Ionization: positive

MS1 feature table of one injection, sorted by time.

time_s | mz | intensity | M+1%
292 | 1572.452 | 2.5e1 | -
293 | 763.189 | 4.9e1 | 50
293 | 797.654 | 2.6e1 | -
293 | 158.009 | 1.3e1 | -
293 | 1263.352 | 3.9e1 | -
293 | 785.208 | 2.8e1 | -
293 | 1541.415 | 2.7e1 | -
293 | 479.105 | 2.3e1 | -
294 | 1594.349 | 5.3e1 | 85
294 | 770.213 | 4.8e1 | -
294 | 827.135 | 4.1e1 | -
294 | 413.065 | 3.3e1 | -
294 | 1565.368 | 2.9e1 | -
294 | 787.200 | 2.0e1 | -
294 | 565.158 | 1.9e1 | -
294 | 139.022 | 1.1e1 | -
294 | 649.095 | 2.8e1 | 36
295 | 341.133 | 1.5e1 | -
295 | 414.065 | 1.5e1 | -
295 | 569.191 | 1.4e1 | -
296 | 403.133 | 1.5e1 | -
296 | 115.967 | 1.2e1 | -
297 | 186.956 | 3.0e1 | -
298 | 154.990 | 1.4e1 | -
298 | 581.157 | 3.1e1 | -
298 | 156.971 | 1.6e1 | -
298 | 169.978 | 1.1e1 | -
299 | 579.174 | 4.1e1 | -
299 | 343.113 | 1.5e1 | -
299 | 347.073 | 3.5e1 | -
300 | 355.119 | 4.5e1 | -
300 | 319.047 | 1.1e1 | -
300 | 114.973 | 1.1e1 | -
300 | 336.197 | 1.6e1 | -
300 | 145.932 | 1.2e1 | -
300 | 991.288 | 1.1e1 | -
301 | 495.144 | 1.7e1 | -
301 | 691.206 | 1.5e1 | -
302 | 515.187 | 5.4e1 | -
302 | 672.187 | 3.4e1 | -
302 | 569.310 | 3.4e1 | -
303 | 661.168 | 4.0e1 | -
303 | 493.136 | 2.9e1 | -
303 | 112.958 | 1.5e1 | -
303 | 331.083 | 2.2e1 | -
303 | 339.079 | 1.1e1 | -
304 | 141.961 | 4.2e1 | -
304 | 701.183 | 2.5e1 | -
304 | 158.002 | 1.3e1 | -
304 | 139.990 | 1.2e1 | -
304 | 171.995 | 1.6e1 | -
305 | 589.190 | 3.8e1 | -
305 | 677.171 | 1.7e1 | -
305 | 110.018 | 1.5e1 | -
306 | 599.132 | 2.2e1 | -
306 | 510.136 | 1.6e1 | -
307 | 307.102 | 3.5e1 | -
307 | 169.979 | 1.7e1 | -
307 | 163.059 | 1.6e1 | -
307 | 127.039 | 1.9e1 | -
307 | 115.964 | 1.3e1 | -
308 | 627.187 | 5.1e1 | -
308 | 177.054 | 2.0e1 | -
308 | 838.743 | 1.1e1 | -
309 | 788.221 | 3.1e1 | -
309 | 596.163 | 2.2e1 | -
309 | 112.017 | 2.1e1 | -
309 | 351.077 | 1.8e1 | -
309 | 570.210 | 1.2e1 | -
310 | 793.204 | 1.7e1 | -
310 | 393.201 | 1.2e1 | -
311 | 186.962 | 3.8e1 | -
312 | 655.185 | 3.3e1 | -
313 | 503.194 | 4.1e1 | -
313 | 315.244 | 1.8e1 | -
313 | 607.166 | 1.6e1 | -
313 | 550.247 | 1.2e1 | -
313 | 141.962 | 3.1e1 | -
313 | 601.172 | 1.8e1 | -
314 | 169.981 | 1.3e1 | -
314 | 117.935 | 1.3e1 | -
315 | 743.263 | 2.0e1 | -
315 | 802.265 | 1.8e1 | -
315 | 778.272 | 1.7e1 | -
315 | 112.959 | 1.2e1 | -
316 | 105.036 | 2.4e1 | -
316 | 452.006 | 1.4e1 | -
316 | 351.070 | 1.4e1 | -
317 | 858.182 | 1.9e1 | -
318 | 139.986 | 1.1e1 | -
319 | 1531.323 | 5.5e1 | -
319 | 1041.171 | 3.5e1 | -
319 | 830.176 | 3.4e1 | -
319 | 1530.308 | 3.2e1 | -
319 | 633.085 | 2.9e1 | -
319 | 1017.273 | 1.9e1 | -
319 | 525.128 | 5.5e1 | -
319 | 592.057 | 5.4e1 | -
319 | 141.964 | 3.5e1 | -
319 | 330.078 | 2.2e1 | -
319 | 112.960 | 1.2e1 | -
320 | 522.242 | 4.9e1 | -
320 | 495.769 | 2.8e1 | -
320 | 493.651 | 1.8e1 | -
320 | 689.206 | 1.7e1 | -
320 | 508.130 | 1.6e1 | -
320 | 898.127 | 1.5e1 | -
320 | 757.204 | 3.4e1 | -
320 | 565.172 | 3.2e1 | -
320 | 956.271 | 2.6e1 | -
320 | 469.056 | 2.5e1 | -
320 | 509.132 | 2.3e1 | -
320 | 899.144 | 1.9e1 | -
320 | 301.081 | 1.3e1 | -
320 | 211.097 | 1.2e1 | -
321 | 115.962 | 1.3e1 | -
321 | 191.148 | 3.4e1 | -
321 | 416.266 | 2.5e1 | -
321 | 209.158 | 1.2e1 | -
322 | 845.214 | 4.5e1 | -
322 | 133.103 | 3.3e1 | -
322 | 993.298 | 3.1e1 | -
322 | 110.016 | 1.3e1 | -
323 | 169.977 | 1.3e1 | -
323 | 154.997 | 1.2e1 | -
323 | 186.961 | 3.8e1 | -
323 | 159.962 | 1.1e1 | -
324 | 185.114 | 1.8e1 | -
324 | 158.005 | 1.7e1 | -
325 | 741.230 | 1.1e1 | -
325 | 520.243 | 3.2e1 | -
325 | 867.276 | 1.2e1 | -
326 | 115.967 | 1.9e1 | -
327 | 186.957 | 3.7e1 | -
327 | 156.969 | 1.2e1 | -
329 | 128.955 | 4.3e1 | -
329 | 171.999 | 1.5e1 | -
329 | 491.110 | 2.8e1 | -
329 | 114.974 | 1.4e1 | -
329 | 743.227 | 1.3e1 | -
332 | 771.219 | 2.9e1 | -
332 | 112.957 | 1.4e1 | -
332 | 736.222 | 2.5e1 | -
332 | 718.228 | 1.1e1 | -
333 | 491.125 | 4.3e1 | -
333 | 722.230 | 3.6e1 | -
333 | 514.142 | 2.7e1 | -
333 | 177.054 | 2.1e1 | -
333 | 823.231 | 1.3e1 | -
333 | 653.199 | 1.9e1 | -
334 | 802.234 | 3.0e1 | -
335 | 557.170 | 5.3e1 | -
335 | 186.957 | 4.5e1 | -
335 | 713.229 | 1.7e1 | -
335 | 598.164 | 1.6e1 | -
335 | 100.506 | 1.5e1 | -
335 | 182.989 | 1.1e1 | -
335 | 271.193 | 2.8e1 | -
336 | 111.983 | 2.4e1 | -
337 | 139.021 | 1.2e1 | -
338 | 660.190 | 3.8e1 | -
338 | 115.965 | 2.0e1 | -
339 | 599.305 | 4.3e1 | -
341 | 766.283 | 1.1e1 | -
343 | 568.183 | 3.2e1 | -
343 | 589.159 | 2.2e1 | 30
343 | 659.164 | 4.4e1 | -
343 | 405.130 | 2.5e1 | -
344 | 337.122 | 2.8e1 | -
344 | 711.188 | 5.2e1 | -
344 | 110.019 | 1.5e1 | -
345 | 579.130 | 5.3e1 | -
345 | 169.977 | 1.4e1 | -
345 | 757.223 | 1.1e1 | -
347 | 186.958 | 3.9e1 | -
347 | 114.971 | 1.3e1 | -
347 | 213.150 | 5.3e1 | -
347 | 139.988 | 1.1e1 | -
348 | 158.004 | 1.5e1 | -
349 | 413.035 | 4.2e1 | -
350 | 580.143 | 4.2e1 | -
350 | 159.967 | 1.4e1 | -
350 | 139.991 | 1.2e1 | -
350 | 111.982 | 2.6e1 | -
351 | 759.216 | 5.6e1 | 38
352 | 719.213 | 2.4e1 | -
353 | 177.057 | 1.5e1 | -
354 | 141.962 | 4.8e1 | -
354 | 111.987 | 1.9e1 | -
354 | 171.151 | 1.1e1 | -
355 | 171.995 | 1.2e1 | -
355 | 775.214 | 2.2e1 | -
355 | 233.989 | 1.9e1 | -
355 | 515.243 | 1.6e1 | -
355 | 401.117 | 1.3e1 | -
356 | 329.986 | 3.9e1 | -
356 | 477.141 | 1.3e1 | -
356 | 139.039 | 4.9e1 | -
356 | 237.956 | 4.8e1 | -
356 | 121.031 | 2.7e1 | -
